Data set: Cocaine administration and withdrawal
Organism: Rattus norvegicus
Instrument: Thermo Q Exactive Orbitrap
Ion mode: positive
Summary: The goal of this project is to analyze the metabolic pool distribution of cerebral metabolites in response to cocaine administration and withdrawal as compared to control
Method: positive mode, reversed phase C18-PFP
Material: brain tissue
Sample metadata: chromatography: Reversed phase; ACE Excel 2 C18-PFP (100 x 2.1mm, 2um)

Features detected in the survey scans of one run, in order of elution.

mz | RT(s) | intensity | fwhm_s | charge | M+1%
919.0 | 251 | 3.5e4 | 3 | - | -
963.7 | 251 | 3.1e4 | 4 | - | -
173.1 | 252 | 1.0e5 | 48 | - | -
346.3 | 252 | 8.3e4 | 2 | - | -
347.3 | 252 | 5.1e4 | 2 | 1 | 28
315.1 | 252 | 5.8e4 | 2 | - | -
298.2 | 252 | 5.5e4 | 2 | - | -
872.9 | 252 | 3.8e4 | 6 | - | -
995.6 | 252 | 3.7e4 | 6 | - | -
884.6 | 252 | 3.4e4 | 4 | - | -
316.1 | 252 | 3.4e4 | 2 | - | -
299.3 | 252 | 3.3e4 | 2 | - | -
834.8 | 252 | 3.1e4 | 6 | - | -
687.5 | 252 | 1.0e5 | 2 | - | -
827.4 | 252 | 6.1e4 | 4 | - | -
465.9 | 252 | 6.0e4 | 2 | - | -
458.7 | 252 | 5.0e4 | 2 | - | -
447.3 | 252 | 4.8e4 | 2 | 1 | 23
832.2 | 252 | 3.9e4 | 3 | - | -
946.6 | 252 | 3.8e4 | 7 | - | -
466.6 | 252 | 3.6e4 | 3 | - | -
928.4 | 252 | 3.3e4 | 3 | - | -
819.5 | 252 | 2.9e4 | 3 | - | -
985.4 | 252 | 2.8e4 | 3 | - | -
883.1 | 252 | 2.8e4 | 4 | - | -
826.8 | 253 | 6.2e4 | 4 | - | -
885.5 | 253 | 5.4e4 | 6 | 1 | 88
823.7 | 253 | 5.0e4 | 4 | 1 | 68
878.0 | 253 | 4.6e4 | 2 | - | -
821.0 | 253 | 4.1e4 | 4 | - | -
876.8 | 253 | 3.6e4 | 6 | - | -
875.9 | 253 | 3.3e4 | 2 | - | -
892.6 | 253 | 3.0e4 | 3 | - | -
893.5 | 253 | 2.9e4 | 3 | - | -
965.8 | 253 | 2.7e4 | 4 | - | -
812.1 | 253 | 1.3e5 | 4 | - | -
813.6 | 253 | 9.1e4 | 3 | 1 | 57
224.1 | 253 | 6.0e4 | 3 | - | -
826.4 | 253 | 5.0e4 | 4 | - | -
852.0 | 253 | 4.7e4 | 2 | 1 | 47
941.5 | 253 | 4.7e4 | 3 | - | -
873.4 | 253 | 4.5e4 | 4 | - | -
825.5 | 253 | 3.5e4 | 4 | - | -
795.5 | 253 | 2.9e4 | 7 | - | -
818.7 | 253 | 2.8e4 | 3 | - | -
918.2 | 254 | 6.2e4 | 2 | - | -
468.3 | 254 | 5.2e4 | 4 | - | -
886.3 | 254 | 5.2e4 | 2 | - | -
954.8 | 254 | 4.2e4 | 3 | - | -
971.8 | 254 | 3.7e4 | 4 | 1 | 74
816.8 | 254 | 3.5e4 | 3 | - | -
784.3 | 254 | 3.5e4 | 3 | - | -
862.6 | 254 | 2.7e4 | 4 | - | -
870.9 | 254 | 1.3e5 | 3 | 1 | 53
709.5 | 254 | 1.1e5 | 2 | 1 | 23
869.7 | 254 | 1.0e5 | 3 | - | -
882.4 | 254 | 6.7e4 | 3 | - | -
473.4 | 254 | 6.6e4 | 2 | - | -
950.5 | 254 | 6.5e4 | 3 | - | -
710.2 | 254 | 6.4e4 | 2 | - | -
467.7 | 254 | 6.2e4 | 1 | 1 | 19
953.0 | 254 | 5.2e4 | 3 | - | -
934.4 | 254 | 5.0e4 | 3 | - | -
480.7 | 254 | 4.8e4 | 3 | - | -
462.3 | 254 | 3.4e4 | 4 | - | -
947.0 | 254 | 3.1e4 | 3 | - | -
712.1 | 254 | 2.7e4 | 5 | - | -
939.7 | 255 | 1.3e5 | 3 | - | -
938.1 | 255 | 1.2e5 | 3 | - | -
940.5 | 255 | 1.2e5 | 2 | - | -
864.5 | 255 | 1.1e5 | 3 | 1 | 72
937.4 | 255 | 1.1e5 | 2 | - | -
951.0 | 255 | 8.0e4 | 2 | 1 | 38
478.8 | 255 | 7.4e4 | 4 | - | -
294.3 | 255 | 7.3e4 | 2 | - | -
949.9 | 255 | 6.7e4 | 3 | - | -
947.6 | 255 | 5.0e4 | 2 | - | -
954.3 | 255 | 4.2e4 | 3 | - | -
945.9 | 255 | 3.2e4 | 2 | - | -
990.2 | 255 | 2.9e4 | 4 | - | -
715.0 | 255 | 2.7e4 | 3 | - | -
286.2 | 255 | 9.2e4 | 3 | - | -
731.9 | 255 | 7.8e4 | 3 | - | -
998.8 | 255 | 5.0e4 | 3 | - | -
968.6 | 255 | 4.7e4 | 3 | 1 | 80
287.2 | 255 | 4.1e4 | 3 | - | -
482.0 | 255 | 3.7e4 | 3 | - | -
840.6 | 255 | 3.4e4 | 3 | - | -
935.1 | 255 | 3.0e4 | 5 | - | -
488.2 | 256 | 9.5e4 | 2 | - | -
731.4 | 256 | 6.3e4 | 3 | - | -
391.1 | 256 | 3.5e4 | 2 | - | -
86.6 | 256 | 3.0e4 | 7 | - | -
495.6 | 256 | 7.4e4 | 2 | - | -
482.4 | 256 | 6.1e4 | 3 | - | -
476.5 | 256 | 4.5e4 | 3 | - | -
389.8 | 256 | 3.3e4 | 2 | - | -
477.2 | 256 | 2.9e4 | 3 | - | -
868.7 | 256 | 2.7e4 | 4 | - | -
891.2 | 257 | 4.8e4 | 3 | - | -
